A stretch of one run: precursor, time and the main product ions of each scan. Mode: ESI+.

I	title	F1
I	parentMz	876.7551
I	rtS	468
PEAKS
mass=357.3317;height=100
mass=234.1826;height=98
mass=859.6330;height=79
mass=860.6425;height=77
mass=563.4143;height=58
mass=291.2159;height=55
mass=206.1478;height=51
mass=365.1503;height=51
mass=175.1385;height=49
mass=93.0658;height=47
mass=133.0983;height=47
mass=719.6880;height=47
mass=547.3636;height=45
mass=204.1488;height=43
mass=279.0368;height=43
mass=498.9948;height=43
mass=115.1099;height=42
mass=127.1477;height=42

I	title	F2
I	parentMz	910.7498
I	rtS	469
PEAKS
mass=907.6960;height=100
mass=906.6948;height=79
mass=173.1523;height=55
mass=905.6988;height=44
mass=174.1582;height=36
mass=908.7153;height=30
mass=889.6807;height=30
mass=797.5706;height=25
mass=407.2988;height=23
mass=443.1424;height=23
mass=301.0796;height=22
mass=315.1816;height=22
mass=793.5583;height=22
mass=811.3920;height=22
mass=177.1026;height=21
mass=231.1884;height=21
mass=233.1827;height=21
mass=447.2997;height=21

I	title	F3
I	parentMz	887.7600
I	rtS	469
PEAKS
mass=173.1529;height=100
mass=231.1936;height=42
mass=117.0901;height=28
mass=347.2758;height=26
mass=289.2393;height=21
mass=232.1962;height=21
mass=115.1104;height=14
mass=233.1715;height=12
mass=159.1360;height=11
mass=174.1577;height=10
mass=175.1329;height=9
mass=123.9465;height=7
mass=883.6293;height=7
mass=348.2722;height=7
mass=243.1696;height=6
mass=252.1806;height=6
mass=291.1548;height=6
mass=871.4004;height=6

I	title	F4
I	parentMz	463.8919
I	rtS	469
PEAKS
mass=455.3310;height=100
mass=455.8280;height=70
mass=173.1521;height=57
mass=452.8479;height=54
mass=453.3449;height=39
mass=214.1531;height=27
mass=115.1135;height=26
mass=301.2213;height=26
mass=185.1347;height=25
mass=272.1988;height=24
mass=445.3327;height=22
mass=347.2822;height=21
mass=456.3271;height=20
mass=327.7610;height=19
mass=175.1332;height=17
mass=231.1922;height=17
mass=203.1132;height=17
mass=243.1778;height=16

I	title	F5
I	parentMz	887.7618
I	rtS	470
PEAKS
mass=173.1541;height=100
mass=231.1949;height=72
mass=115.1114;height=36
mass=289.2379;height=26
mass=232.1962;height=23
mass=175.1337;height=17
mass=174.1537;height=15
mass=347.2780;height=15
mass=117.0905;height=11
mass=159.1370;height=10
mass=233.1737;height=9
mass=291.2200;height=8
mass=349.2560;height=7
mass=405.3217;height=7
mass=541.3824;height=6
mass=160.1345;height=6
mass=273.1984;height=6
mass=189.1473;height=6

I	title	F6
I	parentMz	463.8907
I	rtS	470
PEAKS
mass=455.3264;height=100
mass=455.8319;height=56
mass=173.1527;height=54
mass=214.1542;height=34
mass=272.1967;height=31
mass=453.3498;height=29
mass=115.1098;height=26
mass=233.1740;height=18
mass=301.2137;height=18
mass=231.1923;height=17
mass=243.1757;height=15
mass=174.1587;height=13
mass=452.8540;height=13
mass=456.3318;height=13
mass=185.1347;height=11
mass=289.1347;height=10
mass=269.7160;height=10
mass=289.2391;height=9

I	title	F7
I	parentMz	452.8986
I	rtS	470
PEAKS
mass=173.1532;height=100
mass=231.1923;height=70
mass=117.0903;height=57
mass=115.1109;height=49
mass=243.1765;height=39
mass=175.1331;height=36
mass=405.3204;height=35
mass=233.1767;height=34
mass=291.2116;height=32
mass=289.2383;height=32
mass=349.2553;height=29
mass=269.7174;height=28
mass=193.1421;height=27
mass=347.2741;height=24
mass=232.1959;height=23
mass=185.1349;height=21
mass=298.7398;height=21
mass=272.1986;height=20

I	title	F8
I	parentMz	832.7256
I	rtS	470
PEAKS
mass=523.3754;height=100
mass=175.1292;height=90
mass=115.1122;height=88
mass=159.1386;height=84
mass=289.2273;height=82
mass=133.0837;height=80
mass=173.1512;height=75
mass=815.6157;height=69
mass=117.0908;height=65
mass=231.1926;height=63
mass=816.6130;height=63
mass=283.2675;height=61
mass=233.1770;height=55
mass=262.2146;height=55
mass=269.7223;height=55
mass=299.2423;height=55
mass=115.1271;height=53
mass=371.2351;height=53

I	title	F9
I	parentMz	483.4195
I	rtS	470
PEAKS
mass=189.1097;height=100
mass=435.3698;height=67
mass=141.1134;height=57
mass=481.3620;height=57
mass=436.3650;height=54
mass=171.1005;height=50
mass=443.2726;height=50
mass=465.3923;height=40
mass=142.1256;height=35
mass=328.3158;height=32
mass=436.4425;height=32
mass=337.1136;height=31
mass=97.1021;height=30
mass=128.0708;height=29
mass=160.9875;height=29
mass=265.2723;height=29
mass=177.1161;height=26
mass=427.3484;height=26

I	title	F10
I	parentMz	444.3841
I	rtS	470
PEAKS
mass=175.1330;height=100
mass=117.0908;height=91
mass=173.1547;height=91
mass=233.1752;height=73
mass=115.1111;height=56
mass=291.2144;height=50
mass=349.2564;height=30
mass=231.1971;height=26
mass=176.1370;height=20
mass=407.2945;height=17
mass=292.2197;height=17
mass=174.1595;height=15
mass=442.3522;height=15
mass=234.1792;height=14
mass=224.1698;height=14
mass=309.2260;height=14
mass=159.1423;height=13
mass=441.3477;height=11

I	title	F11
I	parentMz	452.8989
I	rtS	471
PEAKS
mass=173.1537;height=100
mass=231.1949;height=65
mass=115.1113;height=43
mass=214.1535;height=31
mass=117.0921;height=29
mass=233.1728;height=27
mass=289.2366;height=25
mass=185.1325;height=23
mass=243.1752;height=22
mass=175.1319;height=21
mass=347.2808;height=21
mass=291.2144;height=19
mass=269.7179;height=17
mass=405.3218;height=15
mass=174.1548;height=14
mass=270.2224;height=14
mass=349.2608;height=14
mass=272.1973;height=13

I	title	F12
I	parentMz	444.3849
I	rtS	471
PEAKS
mass=175.1321;height=100
mass=173.1530;height=87
mass=117.0911;height=80
mass=115.1112;height=58
mass=233.1738;height=55
mass=291.2144;height=39
mass=349.2591;height=26
mass=407.3003;height=23
mass=367.2674;height=20
mass=234.1810;height=16
mass=176.1360;height=16
mass=204.1544;height=16
mass=231.1958;height=14
mass=203.1663;height=11
mass=116.1157;height=10
mass=425.3065;height=10
mass=115.0736;height=8
mass=251.1831;height=8

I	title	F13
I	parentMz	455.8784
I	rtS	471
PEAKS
mass=173.1534;height=100
mass=214.1552;height=77
mass=115.1119;height=41
mass=117.0895;height=34
mass=231.1941;height=32
mass=243.1735;height=30
mass=185.1339;height=29
mass=233.1741;height=25
mass=272.1974;height=24
mass=175.1320;height=24
mass=174.1558;height=24
mass=289.2350;height=19
mass=452.8484;height=19
mass=429.2813;height=17
mass=369.2616;height=14
mass=371.2395;height=12
mass=269.7226;height=12
mass=232.1977;height=11

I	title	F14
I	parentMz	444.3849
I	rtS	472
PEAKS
mass=175.1328;height=100
mass=173.1529;height=92
mass=117.0906;height=75
mass=233.1746;height=66
mass=291.2169;height=53
mass=115.1118;height=53
mass=349.2596;height=27
mass=234.1790;height=25
mass=407.3009;height=15
mass=174.1578;height=12
mass=231.1941;height=12
mass=176.1364;height=11
mass=309.2239;height=9
mass=203.1645;height=8
mass=292.2197;height=8
mass=159.1368;height=8
mass=232.1862;height=7
mass=368.2695;height=7

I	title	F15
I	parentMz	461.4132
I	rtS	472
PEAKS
mass=455.3284;height=100
mass=452.8506;height=69
mass=173.1531;height=67
mass=455.8289;height=46
mass=115.1112;height=38
mass=453.3515;height=30
mass=214.1536;height=28
mass=231.1961;height=23
mass=243.1757;height=21
mass=272.1965;height=21
mass=117.0904;height=18
mass=301.2185;height=12
mass=269.7202;height=12
mass=298.7380;height=9
mass=330.2394;height=9
mass=272.6986;height=9
mass=456.3324;height=9
mass=233.1755;height=8

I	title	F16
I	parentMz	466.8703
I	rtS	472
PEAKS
mass=455.8283;height=100
mass=173.1533;height=82
mass=455.3288;height=80
mass=463.8401;height=66
mass=464.3432;height=62
mass=214.1558;height=61
mass=456.3306;height=37
mass=464.8466;height=33
mass=243.1763;height=33
mass=115.1108;height=32
mass=456.8303;height=26
mass=272.1957;height=24
mass=231.1961;height=22
mass=185.1339;height=19
mass=174.1561;height=17
mass=116.1158;height=14
mass=272.6999;height=14
mass=429.2820;height=11

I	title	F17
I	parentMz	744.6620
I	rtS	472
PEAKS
mass=727.5537;height=100
mass=173.1521;height=52
mass=233.1729;height=31
mass=231.1966;height=30
mass=272.6991;height=30
mass=117.0916;height=29
mass=313.3114;height=29
mass=728.5782;height=29
mass=337.0987;height=28
mass=353.2214;height=24
mass=365.1354;height=23
mass=174.1573;height=20
mass=175.1318;height=20
mass=397.2476;height=19
mass=463.3548;height=19
mass=503.3117;height=19
mass=185.1295;height=18
mass=272.1983;height=17

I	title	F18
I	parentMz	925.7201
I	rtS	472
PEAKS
mass=922.0108;height=100
mass=923.0156;height=59
mass=677.9801;height=34
mass=924.0126;height=30
mass=545.9622;height=19
mass=565.9684;height=16
mass=789.9911;height=14
mass=431.9483;height=14
mass=247.9295;height=11
mass=250.9151;height=11
mass=341.9240;height=10
mass=566.0247;height=10
mass=320.9173;height=10
mass=227.9214;height=10
mass=923.1077;height=10
mass=229.9399;height=9
mass=543.9682;height=9
mass=566.9238;height=9

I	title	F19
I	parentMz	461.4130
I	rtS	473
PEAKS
mass=455.3283;height=100
mass=173.1537;height=61
mass=452.8503;height=59
mass=455.8283;height=58
mass=115.1119;height=46
mass=214.1553;height=44
mass=243.1749;height=32
mass=453.3529;height=32
mass=231.1949;height=27
mass=272.1966;height=24
mass=185.1326;height=15
mass=453.8519;height=13
mass=117.0911;height=12
mass=272.6979;height=11
mass=233.1741;height=10
mass=174.1587;height=10
mass=175.1327;height=9
mass=289.2370;height=8

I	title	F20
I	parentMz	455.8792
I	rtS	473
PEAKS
mass=173.1533;height=100
mass=214.1547;height=68
mass=115.1114;height=45
mass=243.1754;height=27
mass=117.0907;height=26
mass=233.1759;height=24
mass=185.1344;height=22
mass=175.1333;height=21
mass=231.1949;height=19
mass=289.2367;height=19
mass=453.3524;height=14
mass=174.1551;height=13
mass=272.1979;height=11
mass=371.2367;height=11
mass=347.2764;height=10
mass=349.2537;height=10
mass=116.1158;height=10
mass=301.2177;height=10

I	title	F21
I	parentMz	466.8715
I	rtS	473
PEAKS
mass=455.3238;height=100
mass=173.1526;height=79
mass=455.8283;height=77
mass=464.3452;height=76
mass=243.1752;height=58
mass=463.8392;height=55
mass=214.1540;height=50
mass=456.3313;height=50
mass=464.8420;height=40
mass=185.1317;height=39
mass=115.1107;height=38
mass=174.1557;height=29
mass=231.1944;height=28
mass=117.0893;height=25
mass=272.1952;height=23
mass=272.7000;height=22
mass=456.8326;height=20
mass=465.3428;height=18

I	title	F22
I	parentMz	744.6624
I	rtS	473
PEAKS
mass=173.1544;height=100
mass=727.5518;height=98
mass=117.0895;height=86
mass=728.5522;height=63
mass=289.2350;height=62
mass=231.1957;height=56
mass=269.7181;height=55
mass=174.1501;height=46
mass=309.1866;height=42
mass=729.5605;height=39
mass=337.1051;height=38
mass=503.3055;height=38
mass=175.1398;height=34
mass=290.7279;height=34
mass=261.2112;height=33
mass=688.9711;height=33
mass=233.1698;height=31
mass=243.1762;height=31

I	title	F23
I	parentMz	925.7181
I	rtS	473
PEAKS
mass=922.0109;height=100
mass=923.0024;height=56
mass=789.9794;height=26
mass=677.9796;height=20
mass=321.9324;height=18
mass=453.9518;height=12
mass=238.9539;height=11
mass=678.9680;height=11
mass=565.9544;height=10
mass=923.9570;height=10
mass=227.9351;height=8
mass=173.1302;height=8
mass=536.4556;height=7
mass=454.9345;height=7
mass=922.7327;height=7
mass=924.0131;height=7
mass=233.9792;height=7
mass=244.9310;height=7

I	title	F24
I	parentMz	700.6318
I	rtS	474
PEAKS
mass=683.5312;height=100
mass=684.5284;height=45
mass=133.0856;height=30
mass=459.2738;height=15
mass=177.1116;height=15
mass=313.3054;height=12
mass=117.0905;height=10
mass=163.0719;height=10
mass=221.1372;height=10
mass=685.5391;height=10
mass=337.1069;height=8
mass=269.2841;height=7
mass=283.1773;height=7
mass=184.0767;height=7
mass=265.1635;height=7
mass=507.4187;height=6
mass=225.2697;height=6
mass=357.3389;height=6

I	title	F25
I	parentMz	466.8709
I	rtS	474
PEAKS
mass=455.3272;height=100
mass=455.8283;height=91
mass=173.1543;height=55
mass=214.1544;height=52
mass=463.8414;height=51
mass=464.3418;height=40
mass=464.8437;height=35
mass=185.1332;height=34
mass=115.1111;height=33
mass=243.1761;height=32
mass=456.3315;height=31
mass=231.1978;height=25
mass=272.1984;height=24
mass=301.7186;height=21
mass=272.7019;height=17
mass=465.3449;height=16
mass=117.0898;height=13
mass=301.2189;height=13

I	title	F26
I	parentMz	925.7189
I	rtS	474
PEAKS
mass=923.0165;height=100
mass=922.0090;height=86
mass=789.9813;height=56
mass=677.9791;height=28
mass=545.9589;height=20
mass=565.9658;height=17
mass=247.9354;height=16
mass=250.9149;height=16
mass=321.9332;height=16
mass=337.1108;height=16
mass=678.9787;height=15
mass=248.9125;height=14
mass=433.9470;height=14
mass=791.0020;height=13
mass=566.9425;height=13
mass=411.9377;height=12
mass=412.3575;height=11
mass=657.9624;height=11

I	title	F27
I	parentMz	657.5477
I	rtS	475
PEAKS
mass=639.5035;height=100
mass=640.5076;height=35
mass=133.0844;height=18
mass=265.1645;height=14
mass=177.1108;height=14
mass=221.1387;height=11
mass=239.1532;height=10
mass=357.3405;height=10
mass=371.2314;height=10
mass=358.3404;height=8
mass=415.2523;height=8
mass=327.2002;height=8
mass=655.4728;height=8
mass=225.2573;height=8
mass=233.1745;height=7
mass=328.2043;height=7
mass=353.2133;height=7
mass=445.4017;height=7

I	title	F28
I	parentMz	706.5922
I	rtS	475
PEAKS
mass=365.1347;height=100
mass=366.1397;height=27
mass=703.5803;height=6
mass=105.0296;height=4
mass=175.1451;height=4
mass=297.1395;height=4
mass=338.1001;height=4
mass=431.2291;height=4
mass=467.3117;height=4
mass=165.0771;height=4
mass=313.1558;height=4
mass=381.3008;height=4
mass=155.0818;height=4
mass=243.0925;height=4
mass=563.3881;height=4
mass=184.0786;height=4
mass=499.3553;height=4
mass=517.2215;height=4

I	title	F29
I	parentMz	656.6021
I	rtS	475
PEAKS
mass=639.5046;height=100
mass=640.5096;height=68
mass=415.2523;height=25
mass=133.0862;height=24
mass=313.3095;height=24
mass=177.1104;height=21
mass=641.5112;height=20
mass=357.3339;height=16
mass=265.1644;height=16
mass=221.1337;height=11
mass=269.2810;height=10
mass=338.1124;height=10
mass=314.3087;height=9
mass=358.3383;height=9
mass=175.1339;height=8
mass=111.1160;height=8
mass=327.2001;height=8
mass=416.2607;height=7

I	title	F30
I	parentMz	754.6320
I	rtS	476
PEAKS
mass=751.5732;height=100
mass=752.0751;height=84
mass=752.5711;height=36
mass=753.0788;height=33
mass=173.1523;height=30
mass=337.1065;height=15
mass=117.0908;height=13
mass=115.1099;height=12
mass=369.2574;height=10
mass=175.1333;height=9
mass=743.0486;height=9
mass=737.4979;height=8
mass=743.5540;height=7
mass=585.0214;height=7
mass=618.4703;height=6
mass=300.2079;height=6
mass=752.7341;height=6
mass=713.5790;height=6

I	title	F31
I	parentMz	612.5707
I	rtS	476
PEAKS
mass=595.4782;height=100
mass=596.4783;height=47
mass=133.0855;height=16
mass=313.3095;height=15
mass=371.2280;height=12
mass=597.4843;height=11
mass=265.1636;height=9
mass=177.1114;height=8
mass=221.1362;height=7
mass=283.1766;height=7
mass=357.3358;height=7
mass=314.3111;height=4
mass=269.2809;height=4
mass=551.4516;height=4
mass=309.1879;height=4
mass=117.0909;height=4
mass=223.1457;height=3
mass=155.1790;height=3

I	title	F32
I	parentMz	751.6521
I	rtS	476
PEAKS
mass=173.1532;height=100
mass=115.1111;height=62
mass=233.1727;height=53
mass=337.1056;height=35
mass=365.1421;height=33
mass=231.1970;height=27
mass=115.0748;height=27
mass=117.0888;height=25
mass=445.3133;height=23
mass=299.2404;height=22
mass=533.8154;height=20
mass=749.5046;height=20
mass=99.0790;height=18
mass=175.1355;height=18
mass=338.1104;height=18
mass=743.0674;height=18
mass=159.1330;height=17
mass=305.2442;height=17

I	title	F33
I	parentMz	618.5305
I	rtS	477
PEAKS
mass=436.7831;height=100
mass=155.0074;height=96
mass=609.5331;height=96
mass=141.0019;height=92
mass=307.1821;height=92
mass=534.3024;height=88
mass=615.2897;height=88
mass=310.9009;height=81
mass=368.3293;height=81
mass=425.3860;height=81
mass=453.3459;height=81
mass=571.7477;height=81
mass=598.4733;height=81
mass=107.0852;height=77
mass=223.0905;height=77
mass=412.3087;height=77
mass=424.6564;height=77
mass=539.5589;height=77

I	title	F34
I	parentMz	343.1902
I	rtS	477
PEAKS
mass=163.0747;height=100
mass=105.0334;height=48
mass=164.0788;height=20
mass=320.7657;height=8
mass=309.2044;height=7
mass=124.8402;height=7
mass=159.0108;height=6
mass=301.1419;height=6
mass=307.1960;height=6
mass=223.1321;height=6
mass=141.1129;height=6
mass=215.1418;height=5

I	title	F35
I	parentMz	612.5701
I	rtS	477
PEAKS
mass=595.4775;height=100
mass=596.4806;height=33
mass=371.2266;height=20
mass=177.1125;height=15
mass=133.0851;height=13
mass=313.3084;height=12
mass=221.1354;height=10
mass=597.4808;height=6
mass=265.1652;height=5
mass=269.2796;height=5
mass=327.2054;height=4
mass=598.4788;height=4
mass=309.1885;height=4
mass=357.3322;height=3
mass=463.3937;height=3
mass=551.4567;height=3
mass=353.2150;height=3
mass=225.2514;height=3

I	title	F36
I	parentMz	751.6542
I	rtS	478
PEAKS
mass=173.1533;height=100
mass=115.1105;height=86
mass=175.1324;height=50
mass=117.0900;height=46
mass=743.5495;height=34
mass=115.0773;height=30
mass=337.1075;height=28
mass=338.1117;height=26
mass=443.8377;height=21
mass=429.2814;height=20
mass=174.1570;height=20
mass=349.2617;height=20
mass=743.0634;height=20
mass=744.0718;height=20
mass=749.5209;height=20
mass=87.9854;height=19
mass=193.0629;height=19
mass=281.1165;height=19

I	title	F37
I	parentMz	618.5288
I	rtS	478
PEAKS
mass=337.0979;height=100
mass=338.1145;height=82
mass=603.4519;height=74
mass=173.1510;height=71
mass=547.8106;height=71
mass=169.1067;height=65
mass=198.0926;height=65
mass=326.9770;height=65
mass=616.5429;height=65
mass=265.0424;height=62
mass=411.3162;height=62
mass=460.3022;height=62
mass=173.0960;height=59
mass=210.1119;height=59
mass=530.6963;height=59
mass=615.9161;height=59
mass=221.1378;height=56
mass=277.2133;height=56

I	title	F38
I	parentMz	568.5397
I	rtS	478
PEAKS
mass=551.4515;height=100
mass=552.4551;height=37
mass=133.0856;height=20
mass=327.2012;height=19
mass=313.3094;height=15
mass=177.1117;height=13
mass=357.3362;height=9
mass=221.1357;height=7
mass=265.1648;height=5
mass=553.4551;height=5
mass=225.2574;height=4
mass=269.2820;height=4
mass=328.2045;height=4
mass=314.3143;height=4
mass=463.3994;height=3
mass=507.4247;height=3
mass=283.1699;height=2
mass=155.1792;height=2

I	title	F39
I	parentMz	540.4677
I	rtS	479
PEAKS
mass=531.8961;height=100
mass=157.1216;height=57
mass=532.3990;height=54
mass=534.3735;height=43
mass=534.8622;height=21
mass=532.8971;height=21
mass=538.3788;height=18
mass=264.1801;height=16
mass=535.3838;height=15
mass=215.1607;height=15
mass=290.7311;height=14
mass=115.0734;height=12
mass=233.1781;height=11
mass=273.2088;height=10
mass=522.4070;height=10
mass=534.8965;height=10
mass=99.0513;height=10
mass=319.7457;height=10

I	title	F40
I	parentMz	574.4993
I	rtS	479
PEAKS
mass=337.1027;height=100
mass=262.1116;height=44
mass=571.4754;height=40
mass=166.0748;height=37
mass=554.4686;height=37
mass=131.0899;height=34
mass=284.2689;height=33
mass=294.8340;height=31
mass=111.0426;height=30
mass=222.1384;height=30
mass=325.1533;height=30
mass=339.1019;height=30
mass=255.2749;height=29
mass=366.1349;height=29
mass=557.2980;height=29
mass=227.1954;height=27
mass=232.1458;height=27
mass=297.1428;height=27

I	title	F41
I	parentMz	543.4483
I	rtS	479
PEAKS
mass=532.3954;height=100
mass=540.9089;height=91
mass=540.4083;height=72
mass=534.8782;height=71
mass=532.9046;height=67
mass=534.3727;height=61
mass=531.8959;height=58
mass=541.4089;height=57
mass=264.1807;height=48
mass=157.1225;height=43
mass=293.2079;height=34
mass=177.1231;height=30
mass=535.3798;height=30
mass=235.1575;height=28
mass=233.1687;height=26
mass=533.4022;height=26
mass=117.0881;height=25
mass=215.1628;height=25

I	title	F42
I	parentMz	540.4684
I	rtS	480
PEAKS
mass=531.8952;height=100
mass=532.4025;height=80
mass=157.1222;height=75
mass=534.3696;height=55
mass=535.3785;height=41
mass=532.8945;height=37
mass=215.1632;height=36
mass=534.8737;height=33
mass=117.0911;height=27
mass=233.1829;height=26
mass=290.7269;height=25
mass=293.1980;height=24
mass=264.1785;height=23
mass=349.2481;height=22
mass=206.1355;height=20
mass=273.1998;height=18
mass=134.1050;height=17
mass=320.2484;height=17

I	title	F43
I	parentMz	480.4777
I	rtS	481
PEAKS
mass=463.3994;height=100
mass=464.4035;height=28
mass=239.1489;height=25
mass=133.0860;height=15
mass=313.3100;height=7
mass=177.1120;height=6
mass=465.4042;height=5
mass=173.1541;height=3
mass=357.3361;height=3
mass=221.1373;height=2
mass=225.2563;height=2

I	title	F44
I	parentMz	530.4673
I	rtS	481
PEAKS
mass=157.1239;height=100
mass=118.1029;height=50
mass=224.1700;height=46
mass=233.1737;height=44
mass=420.0765;height=40
mass=117.0874;height=38
mass=176.1386;height=37
mass=364.2811;height=35
mass=496.3257;height=35
mass=101.0960;height=34
mass=105.0276;height=34
mass=175.1319;height=34
mass=242.0522;height=34
mass=332.2473;height=34
mass=295.1848;height=32
mass=77.9537;height=31
mass=185.0511;height=31
mass=217.1823;height=31

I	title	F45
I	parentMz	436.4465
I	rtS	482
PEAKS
mass=419.3729;height=100
mass=195.1234;height=41
mass=420.3763;height=30
mass=133.0859;height=12
mass=177.1116;height=7
mass=421.3779;height=7
mass=313.3081;height=4
mass=225.2584;height=3
mass=151.0936;height=2
mass=141.1612;height=2
mass=196.1249;height=2
mass=314.3183;height=2

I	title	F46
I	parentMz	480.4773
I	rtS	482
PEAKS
mass=463.3995;height=100
mass=173.1532;height=49
mass=117.0909;height=38
mass=464.4021;height=34
mass=231.1941;height=20
mass=175.1320;height=18
mass=133.0859;height=17
mass=233.1750;height=16
mass=239.1476;height=16
mass=115.1113;height=15
mass=174.1550;height=9
mass=313.3091;height=7
mass=115.0776;height=7
mass=289.2416;height=6
mass=419.3705;height=6
mass=234.1766;height=6
mass=347.2799;height=6
mass=465.4057;height=5

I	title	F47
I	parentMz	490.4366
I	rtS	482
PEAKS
mass=481.8723;height=100
mass=484.3490;height=64
mass=482.3714;height=55
mass=173.1532;height=46
mass=484.8506;height=39
mass=482.8754;height=29
mass=231.1953;height=25
mass=115.1114;height=24
mass=269.7189;height=23
mass=214.1541;height=19
mass=301.2169;height=17
mass=485.3535;height=16
mass=233.1743;height=16
mass=117.0911;height=13
mass=243.1759;height=13
mass=272.1968;height=13
mass=270.2222;height=12
mass=298.7405;height=12

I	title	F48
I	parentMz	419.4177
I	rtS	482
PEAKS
mass=195.1237;height=100
mass=133.0851;height=47
mass=177.1120;height=26
mass=196.1250;height=24
mass=225.2579;height=14
mass=111.1181;height=14
mass=141.1627;height=12
mass=169.1951;height=12
mass=195.0879;height=12
mass=313.3082;height=10
mass=337.1044;height=10
mass=171.1492;height=10
mass=170.2050;height=8
mass=376.3448;height=8
mass=125.1338;height=8
mass=257.2039;height=8
mass=303.2299;height=8
mass=133.0574;height=7

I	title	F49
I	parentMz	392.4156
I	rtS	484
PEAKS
mass=151.0961;height=100
mass=375.3456;height=81
mass=133.0854;height=47
mass=376.3481;height=25
mass=313.3120;height=15
mass=314.3083;height=9
mass=377.3502;height=8
mass=139.1478;height=7
mass=113.1323;height=6
mass=152.0957;height=6
mass=107.0695;height=5
mass=280.8102;height=5
mass=350.8935;height=5
mass=142.1636;height=5
mass=89.0611;height=4
mass=225.1534;height=4
mass=127.1501;height=4
mass=155.1762;height=4

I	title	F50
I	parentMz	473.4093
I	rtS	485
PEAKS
mass=173.1538;height=100
mass=175.1323;height=84
mass=233.1749;height=83
mass=117.0906;height=74
mass=115.1112;height=69
mass=291.2162;height=47
mass=349.2582;height=31
mass=407.2983;height=17
mass=115.0749;height=17
mass=231.1948;height=16
mass=465.3416;height=12
mass=176.1353;height=11
mass=234.1789;height=9
mass=232.1914;height=8
mass=231.1573;height=8
mass=137.1072;height=8
mass=292.2199;height=8
mass=425.3088;height=7

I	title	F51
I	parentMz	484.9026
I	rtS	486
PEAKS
mass=173.1534;height=100
mass=214.1555;height=48
mass=243.1752;height=42
mass=115.1113;height=40
mass=231.1941;height=40
mass=185.1330;height=27
mass=233.1739;height=23
mass=272.1953;height=23
mass=482.3727;height=22
mass=117.0909;height=22
mass=289.2366;height=21
mass=481.8713;height=17
mass=175.1334;height=16
mass=174.1561;height=15
mass=298.7404;height=11
mass=347.2808;height=11
mass=371.2389;height=10
mass=269.7188;height=10

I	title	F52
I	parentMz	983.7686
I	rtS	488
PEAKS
mass=289.1133;height=100
mass=111.0824;height=93
mass=365.1391;height=75
mass=427.8174;height=75
mass=836.4976;height=71
mass=929.6430;height=71
mass=942.9111;height=71
mass=255.2243;height=68
mass=335.9103;height=68
mass=405.2585;height=68
mass=591.2801;height=68
mass=980.2957;height=68
mass=981.6995;height=46

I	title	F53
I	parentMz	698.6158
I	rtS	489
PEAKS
mass=311.2946;height=100
mass=312.2979;height=22
mass=681.5174;height=19
mass=682.5226;height=9
mass=313.2999;height=9
mass=683.5270;height=7
mass=177.1136;height=5
mass=233.1747;height=4
mass=133.0862;height=3
mass=381.1047;height=3
mass=163.0757;height=3
mass=277.6939;height=2
mass=271.7033;height=2
mass=443.3881;height=2
mass=302.9079;height=2
mass=186.1264;height=2
mass=328.7558;height=2
mass=383.1153;height=2

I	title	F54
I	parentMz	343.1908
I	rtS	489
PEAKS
mass=163.0753;height=100
mass=105.0334;height=55
mass=164.0780;height=14
mass=116.9821;height=10
mass=165.0783;height=9
mass=341.0716;height=9
mass=275.2014;height=8
mass=107.9677;height=8
mass=110.9714;height=8
mass=299.3062;height=8
mass=106.0325;height=7
mass=141.1367;height=7
mass=157.8948;height=7
mass=149.0605;height=5

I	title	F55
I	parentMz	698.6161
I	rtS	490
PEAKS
mass=311.2947;height=100
mass=312.2992;height=19
mass=681.5128;height=15
mass=682.5189;height=8
mass=443.3616;height=4
mass=233.1730;height=4
mass=215.1420;height=4
mass=343.1595;height=4
mass=696.9923;height=4
mass=163.0764;height=3
mass=175.1368;height=3
mass=221.1362;height=3
mass=273.1908;height=3
mass=177.1083;height=3
mass=310.2916;height=3
mass=386.2474;height=2
mass=149.1286;height=2
mass=675.3717;height=2

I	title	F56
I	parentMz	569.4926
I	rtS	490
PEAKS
mass=561.4150;height=100
mass=560.9208;height=80
mass=563.3989;height=52
mass=157.1228;height=29
mass=215.1669;height=27
mass=563.8886;height=26
mass=291.2275;height=23
mass=206.1408;height=21
mass=566.7590;height=20
mass=115.0766;height=19
mass=233.1610;height=19
mass=264.1760;height=19
mass=262.2020;height=18
mass=371.2401;height=16
mass=176.1428;height=14
mass=407.3064;height=14
mass=216.1756;height=13
mass=223.1828;height=13

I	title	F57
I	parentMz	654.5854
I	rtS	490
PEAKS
mass=311.2951;height=100
mass=337.1042;height=40
mass=312.2998;height=34
mass=637.4896;height=28
mass=338.1062;height=17
mass=638.4943;height=10
mass=313.2992;height=9
mass=443.3705;height=5
mass=177.1112;height=4
mass=353.2139;height=3
mass=639.4962;height=3
mass=339.1045;height=3
mass=133.0897;height=3
mass=243.1887;height=3
mass=109.1028;height=2
mass=385.8216;height=2
mass=152.9992;height=2
mass=475.2059;height=2

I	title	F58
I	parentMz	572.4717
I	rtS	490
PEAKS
mass=569.4314;height=100
mass=569.9307;height=100
mass=570.4369;height=73
mass=561.4149;height=66
mass=560.9205;height=60
mass=157.1242;height=56
mass=564.3947;height=45
mass=563.3989;height=43
mass=561.9211;height=41
mass=570.9308;height=28
mass=563.8973;height=25
mass=262.2042;height=24
mass=206.1381;height=24
mass=562.4206;height=24
mass=319.7449;height=20
mass=320.2428;height=18
mass=570.7172;height=17
mass=235.1614;height=17

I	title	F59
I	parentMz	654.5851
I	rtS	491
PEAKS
mass=311.2938;height=100
mass=337.1049;height=45
mass=637.4890;height=39
mass=312.2976;height=25
mass=338.1070;height=21
mass=638.4930;height=14
mass=639.4877;height=6
mass=339.1075;height=6
mass=313.2942;height=5
mass=133.0853;height=4
mass=443.3767;height=3
mass=652.4537;height=3
mass=399.3450;height=3
mass=549.4427;height=3
mass=652.5132;height=2
mass=265.1678;height=2
mass=593.4716;height=2
mass=117.0882;height=2

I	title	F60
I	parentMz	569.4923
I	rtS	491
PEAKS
mass=560.9175;height=100
mass=563.3973;height=77
mass=561.4194;height=47
mass=157.1219;height=34
mass=233.1700;height=25
mass=561.9166;height=25
mass=235.1696;height=24
mass=99.0810;height=21
mass=564.9048;height=21
mass=319.7516;height=19
mass=322.2273;height=19
mass=447.2979;height=18
mass=215.1643;height=17
mass=563.8972;height=16
mass=158.1223;height=15
mass=290.7263;height=14
mass=357.7662;height=14
mass=329.2531;height=13

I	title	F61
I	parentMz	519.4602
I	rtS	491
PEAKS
mass=510.8905;height=100
mass=511.3899;height=74
mass=513.3725;height=62
mass=173.1524;height=34
mass=241.1958;height=29
mass=511.8935;height=27
mass=231.1918;height=24
mass=513.8705;height=21
mass=327.7597;height=19
mass=347.2805;height=18
mass=422.2794;height=18
mass=233.1755;height=17
mass=243.1806;height=17
mass=272.2014;height=17
mass=419.7827;height=15
mass=298.7419;height=14
mass=517.4224;height=14
mass=365.1252;height=14

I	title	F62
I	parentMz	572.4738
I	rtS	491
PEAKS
mass=569.4265;height=100
mass=569.9291;height=100
mass=561.4150;height=50
mass=561.9194;height=46
mass=563.3972;height=42
mass=570.4417;height=42
mass=560.9213;height=33
mass=157.1225;height=30
mass=563.8953;height=27
mass=233.1761;height=23
mass=290.7216;height=23
mass=564.3988;height=23
mass=235.1575;height=21
mass=262.1953;height=20
mass=322.2227;height=18
mass=371.2438;height=18
mass=215.1642;height=17
mass=115.0784;height=16

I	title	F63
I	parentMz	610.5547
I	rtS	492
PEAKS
mass=311.2937;height=100
mass=593.4623;height=24
mass=312.2970;height=20
mass=594.4651;height=13
mass=313.2976;height=6
mass=595.4723;height=4
mass=443.3637;height=3
mass=221.1377;height=2

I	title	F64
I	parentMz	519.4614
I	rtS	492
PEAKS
mass=510.8904;height=100
mass=511.3939;height=67
mass=513.3702;height=38
mass=513.8738;height=31
mass=511.8951;height=29
mass=115.1109;height=25
mass=514.3767;height=19
mass=117.0901;height=18
mass=173.1538;height=18
mass=175.1308;height=16
mass=231.1957;height=13
mass=388.2668;height=13
mass=301.2213;height=11
mass=233.1721;height=11
mass=243.1732;height=11
mass=356.7820;height=11
mass=115.0766;height=11
mass=299.2383;height=10

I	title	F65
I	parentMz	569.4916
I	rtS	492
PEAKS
mass=560.9172;height=100
mass=311.2932;height=60
mass=561.4199;height=54
mass=563.3943;height=27
mass=115.0749;height=23
mass=157.1240;height=23
mass=215.1615;height=21
mass=567.4647;height=21
mass=566.4567;height=18
mass=561.9172;height=16
mass=564.4073;height=14
mass=312.2994;height=14
mass=233.1767;height=13
mass=319.7465;height=13
mass=117.0924;height=12
mass=175.1339;height=12
mass=299.2610;height=12
mass=438.2969;height=12

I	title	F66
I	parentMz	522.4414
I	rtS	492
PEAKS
mass=511.3906;height=100
mass=510.8917;height=98
mass=513.3676;height=86
mass=173.1547;height=67
mass=513.8733;height=64
mass=519.9065;height=63
mass=115.1114;height=53
mass=519.4045;height=50
mass=272.1954;height=35
mass=520.4048;height=34
mass=514.3735;height=29
mass=231.1973;height=26
mass=511.8997;height=26
mass=301.2151;height=25
mass=270.2210;height=24
mass=233.1745;height=20
mass=117.0904;height=20
mass=243.1741;height=19

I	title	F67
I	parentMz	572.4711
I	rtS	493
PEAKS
mass=569.9312;height=100
mass=561.4134;height=99
mass=569.4290;height=94
mass=157.1228;height=71
mass=563.3995;height=71
mass=561.9241;height=64
mass=560.9150;height=53
mass=570.4383;height=44
mass=563.9027;height=43
mass=337.1068;height=36
mass=235.1616;height=35
mass=262.2025;height=35
mass=293.2047;height=35
mass=158.1257;height=33
mass=261.7094;height=29
mass=291.2127;height=27
mass=365.1310;height=27
mass=290.7447;height=25

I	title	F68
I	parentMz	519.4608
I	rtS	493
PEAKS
mass=510.8922;height=100
mass=511.3935;height=53
mass=173.1532;height=30
mass=513.3688;height=28
mass=513.8684;height=23
mass=231.1940;height=21
mass=269.7197;height=16
mass=115.1115;height=15
mass=298.7389;height=14
mass=214.1551;height=13
mass=233.1737;height=12
mass=511.8930;height=12
mass=272.1997;height=12
mass=301.2169;height=11
mass=175.1316;height=10
mass=117.0910;height=9
mass=243.1769;height=8
mass=512.3917;height=6

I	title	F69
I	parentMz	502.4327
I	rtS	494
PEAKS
mass=173.1529;height=100
mass=233.1751;height=73
mass=175.1321;height=73
mass=117.0897;height=57
mass=115.1106;height=38
mass=291.2159;height=38
mass=231.1945;height=25
mass=349.2581;height=18
mass=407.2983;height=18
mass=176.1372;height=17
mass=234.1801;height=17
mass=204.1492;height=16
mass=311.2918;height=15
mass=174.1574;height=15
mass=289.2419;height=13
mass=465.3394;height=12
mass=118.0971;height=10
mass=408.3014;height=10

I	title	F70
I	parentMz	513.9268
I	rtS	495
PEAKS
mass=173.1537;height=100
mass=115.1112;height=55
mass=510.8921;height=52
mass=511.3926;height=51
mass=214.1550;height=46
mass=231.1950;height=46
mass=233.1747;height=44
mass=243.1752;height=40
mass=117.0910;height=38
mass=269.7177;height=33
mass=272.1938;height=32
mass=185.1321;height=31
mass=298.7365;height=21
mass=175.1315;height=20
mass=174.1560;height=19
mass=289.2384;height=19
mass=232.1980;height=17
mass=511.8960;height=16

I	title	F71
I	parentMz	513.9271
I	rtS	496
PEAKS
mass=173.1535;height=100
mass=511.3931;height=62
mass=231.1954;height=56
mass=214.1562;height=46
mass=115.1115;height=45
mass=243.1752;height=42
mass=233.1737;height=42
mass=510.8931;height=41
mass=175.1330;height=30
mass=269.7185;height=30
mass=272.1984;height=28
mass=117.0909;height=24
mass=289.2366;height=23
mass=301.2182;height=22
mass=511.8983;height=22
mass=174.1563;height=19
mass=270.2217;height=19
mass=298.7403;height=16

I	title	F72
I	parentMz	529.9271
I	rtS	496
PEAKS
mass=521.8611;height=100
mass=521.3591;height=81
mass=527.3936;height=46
mass=173.1525;height=33
mass=522.3536;height=26
mass=524.9091;height=26
mass=309.7105;height=25
mass=511.3828;height=22
mass=251.1633;height=21
mass=528.3971;height=20
mass=247.0490;height=19
mass=280.1832;height=19
mass=522.8561;height=18
mass=117.0883;height=17
mass=193.0134;height=17
mass=231.1898;height=15
mass=290.2455;height=15
mass=213.0910;height=14

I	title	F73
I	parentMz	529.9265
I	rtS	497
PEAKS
mass=521.3553;height=100
mass=521.8564;height=79
mass=522.3525;height=52
mass=233.1751;height=45
mass=231.1941;height=44
mass=309.2011;height=42
mass=115.1113;height=41
mass=527.3735;height=40
mass=173.1532;height=37
mass=526.3589;height=34
mass=117.0952;height=31
mass=280.1846;height=30
mass=249.0595;height=25
mass=193.0147;height=20
mass=525.4215;height=20
mass=519.3216;height=19
mass=522.8625;height=19
mass=220.0454;height=18

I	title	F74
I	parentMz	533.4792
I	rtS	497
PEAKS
mass=530.3524;height=100
mass=531.3431;height=66
mass=530.8611;height=63
mass=521.8561;height=57
mass=173.1547;height=49
mass=231.1921;height=43
mass=524.8973;height=38
mass=525.9170;height=31
mass=525.4226;height=29
mass=115.1109;height=25
mass=529.8690;height=24
mass=115.0738;height=23
mass=247.0460;height=23
mass=531.8396;height=22
mass=252.1699;height=19
mass=522.3580;height=18
mass=281.6904;height=18
mass=158.1171;height=16

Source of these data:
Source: Homo sapiens
Mass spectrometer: maXis
Preparation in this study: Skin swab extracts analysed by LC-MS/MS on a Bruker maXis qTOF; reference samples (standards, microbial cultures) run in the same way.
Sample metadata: material: skin swab
Study: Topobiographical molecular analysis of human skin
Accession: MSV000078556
